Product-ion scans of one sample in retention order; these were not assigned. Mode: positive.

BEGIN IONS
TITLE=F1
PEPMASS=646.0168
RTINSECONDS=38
644.008 999
646.010 133
240.228 69
501.445 69
450.834 66
550.737 61
551.395 60
451.844 58
374.906 56
509.297 55
401.914 54
534.195 54
433.289 53
306.169 52
501.076 52
545.766 51
273.944 50
466.457 50
269.935 49
311.956 49
313.197 49
313.975 49
543.095 46
506.787 45
533.765 45
430.860 44
533.038 44
560.502 44
END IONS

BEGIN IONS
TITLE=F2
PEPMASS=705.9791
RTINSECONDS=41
644.008 999
582.012 145
645.007 142
705.979 125
644.084 79
583.003 78
459.303 68
106.948 60
602.100 58
602.024 56
274.929 55
434.238 54
505.057 54
388.859 53
271.918 50
583.301 50
502.256 49
651.796 48
396.833 47
513.333 47
502.982 46
413.296 45
428.878 45
463.808 45
571.075 45
595.777 45
603.044 45
630.406 45
END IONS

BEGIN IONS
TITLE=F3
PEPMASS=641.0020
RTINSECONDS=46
602.025 999
582.018 576
331.220 456
604.240 429
482.889 413
339.848 407
495.365 407
521.772 396
622.021 391
412.868 380
338.007 364
603.020 364
420.403 358
443.813 348
523.794 348
494.167 342
542.993 342
303.185 337
455.989 320
456.984 320
515.394 320
357.042 315
390.103 315
494.079 315
360.181 310
519.776 310
491.215 304
492.798 304
END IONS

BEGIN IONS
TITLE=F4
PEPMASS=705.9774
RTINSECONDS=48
644.009 999
645.014 197
705.978 166
603.028 78
540.025 76
602.008 63
382.893 59
469.296 54
373.879 52
155.006 48
555.047 48
563.330 48
568.129 47
616.158 47
582.024 46
647.060 46
526.801 46
509.925 45
552.797 45
471.702 43
527.317 43
551.769 43
376.895 43
444.907 41
496.787 41
499.036 41
597.963 41
603.972 41
END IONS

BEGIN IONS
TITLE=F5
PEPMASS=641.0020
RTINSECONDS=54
582.013 999
603.031 945
602.022 598
407.918 517
352.825 489
360.094 489
426.924 482
434.515 476
445.868 469
545.056 462
553.250 455
562.014 442
457.915 435
350.927 428
489.934 428
588.772 428
450.843 421
290.890 415
368.888 408
513.428 401
416.860 387
429.289 387
473.828 387
511.781 387
446.862 380
603.122 380
635.843 380
211.902 374
END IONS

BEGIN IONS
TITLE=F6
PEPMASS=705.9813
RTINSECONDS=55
644.008 999
645.012 224
602.020 111
622.016 108
646.002 82
561.388 64
644.110 63
502.835 60
84.959 59
447.401 59
364.965 58
488.742 58
617.955 57
565.101 55
594.410 55
138.055 53
475.452 52
600.532 52
703.991 52
518.571 51
531.800 50
527.774 49
464.472 49
209.962 48
475.300 48
604.030 48
451.865 47
546.993 47
END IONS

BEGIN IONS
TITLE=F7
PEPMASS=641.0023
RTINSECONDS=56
602.018 999
603.018 759
350.878 459
582.015 443
400.374 413
565.616 392
458.102 372
186.982 367
510.051 367
439.831 362
464.768 362
308.944 336
253.910 331
418.977 326
285.168 321
373.887 321
311.946 316
443.491 316
604.015 311
333.011 306
585.762 306
604.230 306
592.207 301
452.469 296
272.893 290
108.925 285
236.044 285
338.113 285
END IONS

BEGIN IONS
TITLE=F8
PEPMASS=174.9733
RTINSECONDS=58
156.964 999
174.974 836
138.954 546
142.981 290
106.992 254
82.983 207
149.096 181
116.990 179
84.959 176
134.994 176
121.950 168
129.992 168
105.070 158
141.073 158
166.956 155
115.003 153
133.978 153
157.895 150
158.969 145
152.959 142
170.974 140
113.963 135
139.947 135
164.964 135
122.945 127
137.964 127
161.055 127
107.078 122
END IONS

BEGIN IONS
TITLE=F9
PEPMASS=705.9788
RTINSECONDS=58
644.008 999
645.010 211
602.024 152
685.981 116
582.000 83
425.193 82
603.021 72
438.036 71
514.487 70
528.240 69
493.315 67
399.650 65
473.893 65
510.275 65
558.326 61
517.994 59
86.909 58
408.835 58
503.807 58
561.388 58
585.079 58
648.487 58
675.981 58
604.729 55
612.783 54
84.967 52
415.911 52
469.390 52
END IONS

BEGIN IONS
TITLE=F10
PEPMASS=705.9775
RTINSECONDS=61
644.009 999
705.977 289
602.027 185
645.008 127
455.993 112
562.005 112
82.098 105
507.719 83
367.872 82
535.850 82
477.804 80
492.798 77
540.961 76
657.956 76
622.514 74
517.272 73
570.733 73
631.234 73
538.892 70
502.857 69
539.280 69
634.730 68
647.494 68
558.466 67
83.017 66
700.769 66
462.302 65
84.956 61
END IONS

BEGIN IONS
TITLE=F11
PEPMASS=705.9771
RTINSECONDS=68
644.008 999
705.973 309
602.022 126
645.013 116
646.016 65
391.360 59
84.913 58
540.010 58
407.862 53
459.835 53
125.070 50
584.194 49
609.092 48
464.875 47
491.766 47
645.084 47
632.009 46
511.403 44
604.558 44
644.680 44
583.747 43
603.021 43
389.902 41
703.972 41
434.901 41
404.845 40
431.867 40
604.020 40
END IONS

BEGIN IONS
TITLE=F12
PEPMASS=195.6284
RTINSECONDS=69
156.964 999
174.973 629
120.953 328
138.960 203
138.067 181
154.941 178
136.992 147
143.001 145
109.074 143
139.069 136
179.936 136
149.108 126
154.077 125
176.980 121
108.072 119
162.175 119
56.936 117
118.918 117
172.953 115
192.982 115
134.939 114
123.041 112
107.072 110
174.811 110
124.113 106
97.988 105
138.088 105
170.977 101
END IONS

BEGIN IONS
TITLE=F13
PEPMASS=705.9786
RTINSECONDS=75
644.008 999
645.016 330
602.024 171
705.975 134
685.964 122
86.916 100
167.023 99
544.773 92
394.015 91
511.461 88
582.016 88
622.031 87
480.964 85
430.918 83
429.034 80
637.738 80
337.262 79
478.817 79
468.822 76
540.250 75
517.996 74
547.765 74
598.790 74
622.147 74
396.240 72
473.949 72
482.377 72
410.846 70
END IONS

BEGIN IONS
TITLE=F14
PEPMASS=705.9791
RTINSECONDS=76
644.009 999
645.012 183
705.982 181
602.020 162
645.963 103
572.378 84
685.994 79
527.550 78
603.042 73
479.844 72
149.064 66
619.250 66
484.848 65
518.007 65
637.958 65
646.019 63
588.247 62
368.872 61
478.291 60
420.366 59
494.832 59
164.074 56
447.851 56
564.321 56
397.876 55
494.070 55
615.709 55
435.971 54
END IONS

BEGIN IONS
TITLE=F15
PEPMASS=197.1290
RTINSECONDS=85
174.974 999
138.960 309
176.981 285
156.965 264
134.943 140
84.959 126
120.956 125
122.947 121
176.935 106
57.908 97
162.182 86
162.935 86
152.950 85
98.982 81
175.980 79
154.079 76
157.956 76
129.022 74
135.943 74
139.973 74
155.082 74
163.961 74
57.937 72
125.116 72
116.973 69
78.997 67
120.942 67
100.075 66
END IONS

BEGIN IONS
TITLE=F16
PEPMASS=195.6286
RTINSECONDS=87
174.975 999
156.963 584
120.953 325
176.983 182
148.107 156
154.069 141
140.962 122
138.953 117
156.930 116
156.109 101
78.981 99
155.975 96
171.005 93
111.924 92
171.963 92
123.965 90
134.895 89
176.932 87
138.074 86
151.042 86
154.089 85
109.055 83
132.958 83
158.966 83
140.048 80
140.908 80
134.948 79
146.068 77
END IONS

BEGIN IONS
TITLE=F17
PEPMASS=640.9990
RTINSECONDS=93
602.024 999
603.024 559
548.789 450
518.010 420
436.822 415
430.848 410
87.995 381
428.840 351
480.859 336
328.996 326
510.275 307
500.929 292
575.144 292
211.139 287
480.297 287
488.814 287
582.012 287
543.572 282
331.960 277
444.446 277
448.828 277
530.764 277
387.856 272
433.923 252
332.221 247
415.181 247
605.008 247
290.005 242
END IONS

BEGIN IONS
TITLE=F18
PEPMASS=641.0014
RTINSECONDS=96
602.020 999
313.207 644
528.633 460
337.393 434
392.344 427
427.837 427
368.903 414
496.795 408
551.340 408
212.931 401
336.912 401
380.368 401
181.125 375
514.866 375
333.962 355
457.821 355
582.144 355
447.182 342
418.440 335
494.821 335
505.790 335
522.917 335
547.254 335
302.092 329
341.242 329
538.008 329
538.311 329
269.080 322
END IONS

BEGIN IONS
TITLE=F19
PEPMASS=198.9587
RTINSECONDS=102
174.976 999
156.963 699
176.979 643
138.953 494
140.962 252
120.954 242
158.972 216
106.992 213
175.973 205
124.118 172
152.952 172
194.990 155
95.084 149
118.919 135
198.960 135
140.983 110
139.949 106
167.120 106
116.931 103
177.006 100
125.005 97
181.985 97
146.958 96
150.956 94
157.965 93
47.030 91
162.938 91
173.953 91
END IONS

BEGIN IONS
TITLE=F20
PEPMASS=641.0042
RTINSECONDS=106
388.812 999
428.516 841
430.456 831
350.834 820
475.465 820
602.029 810
405.890 778
193.013 757
622.034 747
464.823 736
484.970 736
483.850 683
447.822 673
556.106 652
169.105 641
533.254 631
558.115 631
446.852 620
418.343 610
312.930 599
412.799 599
428.857 599
484.786 599
105.982 589
450.750 579
468.792 579
198.128 568
486.355 568
END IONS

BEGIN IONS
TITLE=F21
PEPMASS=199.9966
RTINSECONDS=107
174.975 999
156.963 886
120.953 537
158.967 389
134.941 364
176.980 364
175.979 305
138.953 303
106.991 253
192.981 248
122.948 183
140.957 157
91.053 142
139.961 133
120.087 128
177.926 120
94.057 118
137.004 115
144.073 115
96.936 113
170.962 113
101.947 111
147.090 111
159.013 111
141.026 107
146.039 107
167.967 107
192.955 107
END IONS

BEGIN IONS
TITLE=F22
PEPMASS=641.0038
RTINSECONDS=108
602.022 999
491.272 464
562.008 429
406.915 423
491.792 417
479.300 400
603.042 394
314.948 388
308.909 382
412.204 382
266.955 370
301.909 370
456.312 364
387.856 347
148.979 341
68.991 329
261.016 329
393.837 323
553.760 323
148.960 311
334.166 311
514.789 306
540.014 300
637.975 300
290.978 294
392.868 294
467.862 294
477.978 288
END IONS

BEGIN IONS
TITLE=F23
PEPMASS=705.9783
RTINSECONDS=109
644.008 999
705.980 273
645.014 262
602.021 233
644.151 110
470.687 93
551.358 92
394.955 78
454.819 74
660.728 72
401.827 70
427.890 70
533.112 70
189.046 67
542.016 67
644.105 67
460.825 66
541.836 66
446.849 65
423.800 64
428.845 64
472.838 64
351.955 62
485.027 62
498.023 62
648.439 62
540.014 60
563.778 60
END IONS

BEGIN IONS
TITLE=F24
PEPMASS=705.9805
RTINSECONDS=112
644.010 999
602.022 202
645.012 193
705.981 129
622.027 83
122.995 76
527.518 72
665.694 72
603.713 64
582.016 60
338.219 59
405.825 58
120.089 55
659.732 54
537.490 54
321.907 50
460.855 50
467.149 49
549.973 47
598.264 47
495.449 46
438.090 46
446.821 46
589.858 46
685.963 46
434.822 45
477.518 45
454.205 44
END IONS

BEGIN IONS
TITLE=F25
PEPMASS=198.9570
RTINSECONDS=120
156.963 999
174.975 948
138.949 514
176.980 386
140.961 222
122.950 214
158.965 170
120.953 140
142.963 125
69.917 107
106.996 104
105.070 96
138.069 95
83.933 92
79.004 90
116.977 89
139.964 88
166.053 88
150.954 83
187.932 83
192.990 82
177.068 81
90.945 79
104.996 78
119.081 78
121.948 76
131.901 76
175.986 76
END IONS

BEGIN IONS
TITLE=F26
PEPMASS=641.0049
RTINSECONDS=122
602.017 999
452.017 365
461.815 355
185.951 336
455.956 327
582.053 327
462.525 322
516.857 312
444.119 308
416.856 303
380.818 294
526.031 294
275.150 289
404.889 284
415.165 284
539.996 284
470.088 279
496.251 279
479.770 275
351.963 270
398.360 270
311.957 265
582.006 265
295.188 260
461.862 260
518.997 260
594.798 260
618.810 260
END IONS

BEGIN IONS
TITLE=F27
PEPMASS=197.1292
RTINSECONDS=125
174.976 999
156.961 795
138.964 537
192.985 423
120.954 241
106.992 229
139.960 224
140.963 180
122.949 179
138.956 170
152.953 158
134.948 148
91.057 146
157.965 124
175.973 120
183.062 119
96.044 115
124.111 115
159.033 113
129.022 105
176.975 105
131.044 100
139.069 100
140.015 100
154.071 100
168.967 100
174.837 100
116.930 98
END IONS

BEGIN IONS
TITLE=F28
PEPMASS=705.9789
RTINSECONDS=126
644.011 999
645.007 179
705.975 170
547.296 64
464.159 62
538.846 61
513.757 52
497.265 51
474.763 48
535.823 47
603.014 47
509.454 46
533.971 46
474.477 45
582.019 45
602.023 45
187.020 43
314.856 43
88.952 41
345.238 41
526.783 41
390.861 40
438.865 40
518.005 40
476.936 40
555.797 39
581.420 38
378.838 38
END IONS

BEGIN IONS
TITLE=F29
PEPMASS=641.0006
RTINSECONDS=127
602.024 999
100.974 774
465.171 774
562.787 648
617.244 648
552.489 639
357.887 612
451.024 612
477.531 603
551.891 603
483.277 585
556.847 585
584.079 585
603.017 576
489.822 567
638.979 567
365.247 549
521.993 549
475.812 540
499.928 540
582.019 540
348.863 531
540.006 531
634.931 531
310.988 504
470.739 504
179.180 495
527.472 495
END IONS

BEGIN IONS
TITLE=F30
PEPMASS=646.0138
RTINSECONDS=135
644.009 999
646.017 102
406.891 83
374.898 82
539.022 81
329.199 79
212.922 77
516.157 77
323.922 76
299.906 75
533.943 73
424.279 72
399.360 69
327.189 68
584.766 67
448.861 66
538.279 66
454.785 65
307.081 63
397.412 63
451.814 63
459.418 63
394.824 62
428.849 62
454.264 62
340.218 61
366.874 60
471.007 60
END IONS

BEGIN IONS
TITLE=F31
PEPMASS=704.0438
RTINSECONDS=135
644.009 999
645.012 332
602.021 155
446.867 96
450.843 82
102.969 79
405.753 75
625.355 75
663.214 75
503.731 72
622.703 72
538.837 71
570.149 69
609.475 69
434.829 67
597.258 67
622.025 67
360.887 66
474.313 66
497.771 66
646.020 63
623.180 62
685.836 62
420.659 61
214.919 60
544.769 60
666.412 60
132.976 58
END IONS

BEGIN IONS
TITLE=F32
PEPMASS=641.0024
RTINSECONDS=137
602.022 999
429.877 389
266.952 345
181.061 336
540.014 336
470.507 327
307.991 314
527.810 305
570.258 300
402.325 296
417.883 296
412.888 292
517.806 292
99.991 287
453.459 287
470.972 283
495.812 279
506.515 279
396.873 274
380.144 270
338.903 265
460.838 265
487.324 265
525.743 265
461.504 256
618.519 256
301.222 252
526.596 248
END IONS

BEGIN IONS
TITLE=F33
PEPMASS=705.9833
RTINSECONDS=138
644.010 999
645.003 314
705.984 215
602.026 167
197.058 110
362.906 98
148.994 94
439.719 94
599.967 93
576.967 92
531.800 90
589.767 90
647.009 89
643.091 88
643.939 88
476.836 86
501.801 85
617.980 82
336.897 80
622.016 80
465.677 74
646.031 74
520.769 73
502.924 72
593.572 72
241.101 69
439.836 69
446.855 69
END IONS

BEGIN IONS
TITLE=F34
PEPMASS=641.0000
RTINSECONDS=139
602.023 999
508.328 372
460.514 332
290.934 311
523.808 295
499.760 287
430.406 283
550.850 279
458.353 275
510.608 275
405.049 271
516.762 271
233.902 267
486.815 255
513.500 255
509.876 251
472.052 247
516.346 247
428.339 243
397.951 239
462.901 239
551.802 235
295.198 230
465.857 230
248.087 226
336.222 226
483.133 218
457.311 214
END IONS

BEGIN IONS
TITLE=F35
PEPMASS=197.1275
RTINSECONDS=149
174.973 999
156.965 441
116.929 196
120.950 176
138.954 142
140.960 136
152.950 127
134.939 122
154.075 122
154.941 114
175.981 113
158.967 110
176.977 108
106.999 101
194.998 101
84.959 89
127.061 87
192.961 81
126.090 79
128.066 73
173.798 72
178.943 72
121.946 71
149.108 68
161.039 68
172.075 67
180.062 67
170.055 63
END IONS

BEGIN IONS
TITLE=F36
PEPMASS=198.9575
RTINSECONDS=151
174.973 999
156.963 556
120.952 296
176.979 260
158.969 214
138.954 201
154.070 186
157.963 161
139.965 144
192.986 120
175.975 112
107.070 102
116.973 97
117.029 91
99.004 90
107.047 82
136.001 80
84.957 79
163.006 79
129.069 76
140.959 76
110.058 73
194.901 70
81.035 69
115.053 69
181.090 69
116.933 68
134.083 68
END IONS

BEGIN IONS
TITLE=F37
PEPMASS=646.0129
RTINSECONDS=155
644.012 999
449.834 89
593.073 89
396.861 84
456.707 83
577.258 79
465.304 75
409.952 74
559.924 74
575.802 72
621.736 72
460.291 71
474.321 71
353.067 69
541.900 68
289.183 67
347.431 67
420.806 67
644.092 67
511.875 66
623.026 66
643.162 66
598.926 65
642.960 65
464.896 62
480.846 62
527.810 62
547.858 62
END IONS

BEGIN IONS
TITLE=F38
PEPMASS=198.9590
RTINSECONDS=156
174.974 999
156.968 581
176.978 427
158.968 413
120.951 335
106.994 222
140.961 204
116.928 194
107.052 176
194.991 164
138.953 144
170.961 141
139.966 139
197.147 133
122.950 126
154.081 126
141.037 123
152.964 118
157.968 118
175.971 118
69.985 116
116.977 115
166.189 111
192.984 111
95.084 110
142.987 110
172.000 110
93.069 108
END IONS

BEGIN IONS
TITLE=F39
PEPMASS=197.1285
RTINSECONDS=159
174.976 999
156.964 478
120.951 390
140.958 351
176.980 304
138.957 265
195.087 205
138.067 192
139.949 179
193.970 154
112.995 148
159.043 148
96.034 132
102.971 128
106.990 128
97.048 122
141.024 120
135.052 114
154.068 114
172.953 114
134.943 112
139.069 110
166.959 104
128.060 99
179.984 97
95.080 96
154.936 94
168.013 94
END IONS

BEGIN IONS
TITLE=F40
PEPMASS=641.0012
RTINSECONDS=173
602.016 999
519.984 263
582.010 261
173.005 195
553.447 187
630.705 187
496.246 185
429.339 182
308.808 176
589.047 176
158.075 171
392.978 171
446.858 171
584.992 171
338.102 166
437.441 166
129.096 163
130.083 163
615.812 160
350.353 157
392.832 157
424.832 157
524.935 157
367.164 155
533.778 155
572.977 155
591.486 155
252.910 152
END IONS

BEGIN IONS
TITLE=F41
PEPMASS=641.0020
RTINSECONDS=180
602.024 999
582.018 537
428.846 453
422.112 350
474.322 327
148.008 308
404.469 308
352.881 303
586.758 303
479.509 299
430.728 290
445.335 290
374.075 285
403.067 285
408.814 285
491.766 280
534.269 280
414.866 275
251.190 271
327.031 271
226.124 266
441.856 266
449.978 261
453.828 261
520.002 261
476.307 257
483.435 257
248.973 252
END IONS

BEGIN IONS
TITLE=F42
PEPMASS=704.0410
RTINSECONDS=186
644.010 999
645.008 205
602.027 98
512.856 83
511.129 78
518.295 76
311.939 73
622.034 69
516.766 67
556.838 66
685.985 63
468.826 62
501.966 62
482.797 60
482.766 59
486.771 59
502.817 59
525.780 59
634.815 59
158.986 58
645.058 57
496.902 56
450.826 55
331.211 54
505.754 54
587.321 54
594.507 54
405.821 53
END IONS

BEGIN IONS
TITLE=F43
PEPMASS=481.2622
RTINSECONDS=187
481.259 999
434.851 124
346.376 122
384.364 122
86.097 116
331.935 114
424.210 114
337.205 112
106.959 111
143.042 109
352.369 109
268.875 108
298.372 108
359.898 108
366.258 106
385.366 106
285.937 101
320.927 101
321.020 101
138.048 99
329.838 99
341.238 99
470.093 99
358.900 98
413.494 98
426.846 98
459.857 98
167.020 96
END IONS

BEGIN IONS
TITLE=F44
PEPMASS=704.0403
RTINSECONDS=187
644.005 999
645.006 205
643.833 124
701.991 120
436.407 118
358.369 117
429.413 117
90.981 115
184.987 115
528.089 112
84.910 110
593.097 110
83.021 109
554.069 107
559.505 106
430.823 104
94.993 103
261.951 101
384.321 98
567.418 98
463.770 95
449.822 90
644.742 90
245.130 89
622.037 89
457.311 87
630.716 85
643.490 85
END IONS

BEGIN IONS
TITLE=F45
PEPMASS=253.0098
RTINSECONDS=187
234.950 999
198.930 463
216.940 275
138.963 144
112.921 137
199.933 130
183.918 124
110.073 116
168.919 115
201.938 112
178.067 107
215.911 107
99.044 103
149.944 103
185.897 100
232.930 100
122.084 98
185.919 97
115.956 95
233.000 94
248.942 94
186.961 92
99.987 89
188.980 89
193.946 89
236.947 89
239.934 88
237.960 86
END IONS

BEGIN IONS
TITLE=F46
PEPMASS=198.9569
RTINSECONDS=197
174.976 999
138.955 608
175.973 362
176.981 307
158.970 300
156.969 293
140.958 278
120.951 245
152.953 199
139.947 166
150.958 151
78.988 132
146.980 132
194.908 132
141.071 129
116.941 127
97.966 118
164.948 118
165.076 115
112.074 113
91.053 112
125.005 110
149.098 110
157.958 110
114.950 106
122.951 103
122.082 101
174.948 96
END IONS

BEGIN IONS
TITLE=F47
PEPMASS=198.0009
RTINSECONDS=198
174.974 999
156.964 556
176.981 364
140.959 243
138.953 219
120.954 216
158.969 167
193.980 161
175.975 152
192.980 146
139.951 143
134.943 137
122.947 115
118.925 112
194.986 106
50.945 102
112.991 93
156.937 91
129.047 90
109.076 87
110.088 87
112.951 87
172.979 85
131.002 83
136.941 83
168.979 83
98.059 79
141.134 79
END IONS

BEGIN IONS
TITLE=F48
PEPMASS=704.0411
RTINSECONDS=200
644.010 999
645.010 155
561.435 113
398.808 111
436.851 108
109.101 101
489.749 101
84.912 98
456.776 97
579.735 97
166.112 96
367.957 96
90.981 94
449.101 91
506.300 91
547.924 91
369.124 90
432.793 90
457.826 90
575.449 90
566.751 89
578.271 87
581.090 87
590.757 87
526.779 86
570.786 86
488.865 84
541.156 84
END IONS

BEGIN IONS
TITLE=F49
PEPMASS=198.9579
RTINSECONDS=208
174.973 999
156.962 753
158.966 448
176.977 341
192.983 317
140.951 226
107.050 216
138.960 208
188.976 199
175.974 133
81.040 131
168.927 125
106.990 120
128.060 120
78.983 110
120.954 109
112.114 107
172.963 106
106.066 103
134.941 93
194.908 92
113.984 90
157.960 90
171.971 90
110.065 88
170.962 87
194.992 87
105.072 85
END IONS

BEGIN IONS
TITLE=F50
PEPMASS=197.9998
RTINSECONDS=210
174.974 999
156.963 471
176.979 392
140.957 297
120.953 158
138.957 156
192.981 137
117.970 133
154.078 124
98.065 122
122.073 121
100.077 112
185.951 111
109.080 109
146.068 108
158.969 103
194.999 103
142.005 100
158.808 100
84.957 97
106.994 97
116.975 96
135.834 93
87.028 91
141.072 89
156.193 89
97.988 87
128.019 87
END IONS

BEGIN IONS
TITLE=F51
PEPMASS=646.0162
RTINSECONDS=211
644.006 999
457.443 128
625.250 128
448.844 115
452.863 110
628.689 106
418.176 101
290.896 100
162.073 97
379.822 94
482.775 94
266.955 92
417.899 92
577.898 92
420.834 89
502.813 89
230.938 88
369.380 86
442.813 86
644.106 86
459.827 85
427.779 83
451.903 83
531.090 83
394.402 82
397.836 82
465.342 82
468.813 82
END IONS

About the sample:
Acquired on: maXis
Run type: blank
Method: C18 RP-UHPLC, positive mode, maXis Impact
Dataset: Breast Milk metabolomics - Solvent Screen
Accession: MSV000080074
